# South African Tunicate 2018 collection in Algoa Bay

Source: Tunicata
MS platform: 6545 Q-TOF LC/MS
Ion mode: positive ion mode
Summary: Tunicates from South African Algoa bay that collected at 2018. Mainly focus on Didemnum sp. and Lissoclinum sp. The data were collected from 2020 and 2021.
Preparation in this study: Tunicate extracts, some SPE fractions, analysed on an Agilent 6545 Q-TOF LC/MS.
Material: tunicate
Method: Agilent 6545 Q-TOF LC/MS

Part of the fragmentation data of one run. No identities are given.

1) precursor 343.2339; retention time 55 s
58.0772 (100), 79.0535 (49), 135.0875 (43), 153.0483 (32), 175.1083 (15), 176.9478 (22), 180.0911 (34), 184.1173 (17), 262.9129 (95), 263.8603 (72), 298.0179 (48), 302.1988 (79)

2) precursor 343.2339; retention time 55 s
55.9345 (42), 57.0700 (100), 83.0483 (36), 95.0836 (7), 98.9352 (79), 108.0560 (47), 127.8642 (41), 133.0475 (10), 140.9171 (59), 182.0701 (83), 196.8841 (83), 216.8689 (59), 282.1153 (41)

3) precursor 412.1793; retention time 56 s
89.0608 (21), 119.0847 (100), 129.0458 (7), 133.0844 (31), 184.0722 (11), 349.2763 (19), 355.0869 (11), 361.6974 (2), 397.2611 (6)

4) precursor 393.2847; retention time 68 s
57.0703 (100), 58.0720 (33), 124.0854 (31), 126.0715 (14), 135.0548 (7), 190.1083 (3), 190.8800 (26), 198.8719 (6), 202.0741 (5), 218.1327 (3), 244.7981 (7)

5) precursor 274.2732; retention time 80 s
57.0685 (6), 58.9609 (41), 69.0679 (44), 81.0719 (20), 88.0755 (54), 109.0657 (13), 122.1061 (36), 173.0931 (12), 178.0822 (5), 200.8950 (17), 212.2374 (46), 214.1275 (10), 218.1644 (11), 256.2660 (24), 257.2670 (10), 274.2711 (100)

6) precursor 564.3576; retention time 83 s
89.0586 (100), 129.0655 (11), 184.0721 (60), 335.0076 (26), 362.2269 (15), 519.2938 (18), 526.2303 (24), 534.2962 (5)

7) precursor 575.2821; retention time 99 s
89.0580 (24), 103.0368 (4), 133.0853 (52), 184.0728 (4), 187.1019 (2), 221.1357 (9), 309.1876 (13), 378.1409 (21), 441.2189 (17), 455.1879 (5), 459.1614 (7), 469.7976 (6), 481.3725 (9), 488.7571 (11), 515.7720 (9), 529.8167 (17), 534.7462 (1), 559.3946 (3), 560.8032 (29), 561.2967 (7), 575.2819 (100)

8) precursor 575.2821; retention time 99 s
87.0442 (19), 89.0582 (89), 97.0640 (61), 102.0672 (19), 125.0960 (27), 143.0312 (41), 177.1142 (10), 184.0728 (57), 211.1279 (47), 255.1606 (3), 430.7698 (41), 455.3364 (43), 563.9836 (7), 575.2822 (100)

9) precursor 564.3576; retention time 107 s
89.0590 (100), 133.0841 (41), 173.1284 (19), 177.1102 (44), 178.1155 (32), 184.0721 (30), 249.1595 (19), 397.2413 (19), 413.8485 (13), 419.7951 (13), 452.1999 (12), 494.9767 (4), 524.1685 (19), 529.7612 (20), 548.3250 (21), 549.3253 (21)

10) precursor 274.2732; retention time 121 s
88.0749 (35), 106.0860 (66), 131.0312 (32), 206.9204 (18), 274.2715 (100)

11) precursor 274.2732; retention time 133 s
106.0850 (19), 107.0896 (20), 156.8886 (37), 200.8968 (7), 217.1024 (17), 228.9490 (5), 229.9339 (6), 256.2668 (7), 257.2631 (3), 274.2710 (100)

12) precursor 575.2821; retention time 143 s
89.0584 (34), 133.0847 (15), 177.1098 (24), 435.8002 (10), 461.7926 (6), 524.8168 (5), 558.3696 (7), 575.2823 (100)

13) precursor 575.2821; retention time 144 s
67.0528 (46), 87.0447 (100), 95.0837 (53), 95.1042 (2), 107.0075 (56), 142.9367 (20), 287.1398 (38), 367.2785 (31)

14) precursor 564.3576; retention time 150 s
70.0649 (34), 89.0612 (47), 117.0563 (11), 129.0543 (31), 131.0687 (19), 134.0635 (18), 177.1095 (23), 184.0711 (100), 254.0089 (26), 477.0637 (6)

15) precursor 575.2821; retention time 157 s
89.0592 (45), 98.0677 (23), 161.1134 (21), 175.0961 (37), 205.1171 (17), 399.2751 (17), 434.9618 (40), 450.2124 (3), 455.3350 (35), 509.2310 (15), 512.7344 (4), 517.2541 (21), 519.3245 (5), 533.1547 (20), 561.3140 (15), 562.8369 (24), 569.1699 (13), 575.2811 (100)

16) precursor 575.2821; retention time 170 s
57.0687 (16), 89.0607 (12), 103.0373 (7), 117.0872 (3), 133.0844 (69), 135.1024 (15), 177.1107 (32), 242.1423 (10), 350.0615 (8), 455.8556 (6), 505.2342 (18), 537.7551 (8), 560.1609 (4), 575.2838 (100)

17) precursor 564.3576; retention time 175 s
61.0100 (85), 73.0280 (73), 73.0482 (4), 89.0572 (18), 132.0593 (25), 184.0758 (100), 185.0776 (37)

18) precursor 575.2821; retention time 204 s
87.0441 (4), 264.1806 (9), 332.2491 (19), 381.3008 (4), 455.3293 (5), 493.9927 (3), 537.9975 (3), 561.3129 (4), 562.3179 (10), 575.2820 (100)

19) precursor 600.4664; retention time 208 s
99.1168 (86), 133.0850 (75), 134.0879 (33), 173.1277 (35), 177.1098 (100), 184.0720 (64), 302.2787 (83), 309.1926 (16), 310.1979 (17), 341.2183 (28), 353.2148 (19), 415.2510 (54), 519.2234 (35), 547.1099 (20), 583.4448 (40), 600.4637 (48)

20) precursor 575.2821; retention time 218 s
85.0736 (17), 87.0444 (18), 142.9383 (29), 149.0214 (13), 227.1229 (4), 234.0618 (15), 265.0972 (1), 331.1071 (15), 363.2460 (9), 455.1954 (1), 455.3359 (19), 455.4918 (4), 456.3330 (10), 575.2797 (100)

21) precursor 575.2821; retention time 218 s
53.0368 (89), 71.0489 (87), 89.0593 (73), 142.9370 (100), 143.0327 (55), 151.0305 (49), 173.0812 (33), 236.9576 (58), 279.0765 (48), 295.1939 (40), 335.1982 (30)

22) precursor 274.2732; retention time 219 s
55.0523 (16), 70.0675 (7), 87.0428 (11), 156.1339 (20), 212.1954 (5), 212.2400 (3), 215.1257 (9), 227.9092 (2), 230.9094 (7), 235.1681 (2), 256.2011 (5), 274.2719 (100)

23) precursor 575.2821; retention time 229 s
72.0428 (4), 72.0875 (14), 87.0418 (3), 89.0590 (9), 103.0371 (19), 175.0986 (5), 219.1193 (3), 229.2120 (9), 277.2218 (1), 296.0461 (4), 455.1523 (1), 472.2033 (1), 512.8053 (3), 560.2828 (9), 575.2838 (100)

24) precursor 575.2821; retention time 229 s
69.0693 (47), 69.0977 (1), 265.0976 (33), 455.3367 (34), 456.3446 (15), 495.3221 (15), 495.3452 (13), 575.2814 (100)

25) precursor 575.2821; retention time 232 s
59.0730 (9), 85.0360 (7), 89.0600 (93), 110.0714 (42), 131.0071 (6), 142.9396 (20), 151.0346 (49), 153.0352 (81), 189.0420 (100), 287.1436 (45), 455.3303 (38)

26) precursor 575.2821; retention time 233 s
71.0841 (13), 73.0245 (6), 184.0727 (22), 220.9761 (12), 233.1124 (9), 239.0867 (29), 309.1257 (1), 390.8711 (14), 455.3007 (9), 455.3288 (12), 455.7590 (3), 457.3300 (9), 472.3320 (10), 495.3284 (27), 575.2809 (100)

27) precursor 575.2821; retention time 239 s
177.1100 (10), 184.0768 (5), 189.0926 (4), 252.1678 (18), 277.2131 (4), 290.1634 (3), 327.1984 (2), 471.3285 (6), 508.2754 (13), 526.2863 (2), 575.2817 (100)

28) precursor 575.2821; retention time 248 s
80.0518 (13), 111.0706 (9), 146.0912 (4), 147.0626 (5), 177.1059 (13), 184.0730 (17), 225.0404 (9), 239.1440 (4), 303.2836 (9), 440.8820 (2), 455.3316 (14), 463.0432 (1), 483.5295 (7), 514.7520 (2), 557.7077 (1), 575.2816 (100)

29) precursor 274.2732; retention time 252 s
57.0687 (44), 58.0731 (2), 70.0653 (14), 104.0739 (27), 104.1000 (2), 106.0839 (8), 113.1134 (15), 156.1407 (6), 200.8939 (2), 212.2361 (45), 212.2656 (1), 213.2316 (9), 230.9308 (10), 256.1494 (22), 274.2708 (100)

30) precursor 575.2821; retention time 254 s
73.0278 (9), 87.0409 (3), 89.0580 (8), 133.0854 (7), 177.1113 (19), 221.1404 (8), 243.1536 (9), 321.2361 (3), 353.2177 (5), 359.0492 (3), 456.3419 (2), 495.2370 (1), 497.2156 (3), 511.9716 (4), 537.2723 (1), 562.3096 (2), 575.2805 (100)

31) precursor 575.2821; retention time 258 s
57.0685 (2), 80.0570 (8), 87.0441 (8), 133.0848 (10), 155.0701 (5), 184.0721 (13), 223.0821 (8), 228.1035 (4), 239.0859 (3), 257.1066 (9), 451.2966 (5), 455.3338 (25), 456.3335 (5), 495.3221 (18), 495.8249 (2), 496.3290 (9), 497.2424 (3), 517.3825 (1), 575.2822 (100)

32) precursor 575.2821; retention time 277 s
57.0690 (19), 58.0416 (49), 71.0836 (21), 81.9498 (14), 89.0575 (40), 107.0074 (15), 131.0044 (11), 142.9370 (100), 219.8801 (18), 265.0993 (28), 300.1074 (6), 301.0284 (23), 363.2527 (12), 381.7558 (17), 407.2764 (34), 471.3355 (16)

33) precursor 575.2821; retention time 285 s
87.0426 (11), 89.0583 (10), 133.0836 (23), 177.1103 (26), 199.1269 (6), 243.1512 (12), 252.0011 (8), 274.0760 (4), 295.1736 (15), 311.2004 (1), 326.2762 (1), 359.0721 (5), 489.0211 (5), 489.0851 (1), 496.3276 (9), 497.2270 (7), 537.0868 (6), 575.2845 (100)

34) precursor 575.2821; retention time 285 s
73.0299 (6), 73.0633 (9), 85.0999 (8), 89.0608 (12), 96.0860 (6), 101.0596 (14), 103.0384 (14), 107.0062 (4), 142.9405 (3), 145.0472 (10), 168.9678 (6), 232.1674 (5), 268.9685 (3), 281.0944 (3), 393.2634 (1), 419.1562 (7), 455.3339 (28), 456.3353 (12), 495.3221 (6), 496.3281 (4), 497.2335 (2), 575.2820 (100)

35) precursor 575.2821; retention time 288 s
73.0656 (8), 89.0579 (12), 95.0528 (4), 119.0689 (8), 133.0852 (19), 141.1246 (7), 169.0804 (4), 184.0684 (5), 235.1156 (3), 308.7261 (4), 335.7528 (8), 354.2673 (4), 455.3354 (3), 498.3929 (7), 505.3301 (7), 506.4037 (1), 561.1420 (2), 575.2833 (100)

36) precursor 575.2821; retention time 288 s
77.0032 (24), 86.0965 (37), 125.9336 (36), 136.9168 (28), 142.9369 (100), 151.0333 (15), 179.1395 (31), 287.1454 (41), 311.0041 (3), 314.2680 (41), 319.2208 (42), 455.3361 (68), 455.3993 (3), 456.1820 (21), 456.3370 (31)

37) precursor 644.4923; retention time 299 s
57.0685 (31), 71.0864 (31), 73.0637 (44), 85.0991 (58), 89.0584 (100), 184.0739 (45), 435.3056 (54), 577.3066 (9)

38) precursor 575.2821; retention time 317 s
83.0831 (10), 87.0450 (10), 89.0580 (25), 104.9928 (13), 133.0801 (18), 151.0316 (21), 175.0721 (7), 177.1095 (1), 184.0736 (5), 195.0586 (3), 202.1468 (3), 240.0863 (5), 336.8608 (3), 383.8087 (2), 384.2446 (5), 395.2621 (4), 455.2568 (5), 455.3341 (36), 456.3312 (4), 457.3480 (2), 471.3305 (6), 495.3217 (24), 496.3434 (4), 516.2341 (3), 575.2821 (100)

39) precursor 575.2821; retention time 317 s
89.0593 (24), 107.0078 (26), 119.0052 (6), 142.9380 (100), 144.9348 (4), 149.0131 (8), 151.0355 (37), 191.0345 (22), 195.2210 (3), 199.1308 (16), 348.1990 (8), 365.3420 (8), 453.2924 (13), 456.3350 (14)

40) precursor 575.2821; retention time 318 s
53.0017 (2), 76.9957 (10), 85.1015 (7), 89.0579 (7), 125.0934 (2), 142.9386 (14), 189.0176 (6), 212.0529 (5), 265.1024 (3), 266.1012 (2), 309.1230 (7), 339.0071 (6), 383.2779 (1), 395.1833 (7), 449.2532 (7), 455.3320 (51), 456.3386 (13), 471.3279 (5), 487.2212 (2), 495.2150 (2), 495.3299 (10), 496.3359 (6), 575.2827 (100)
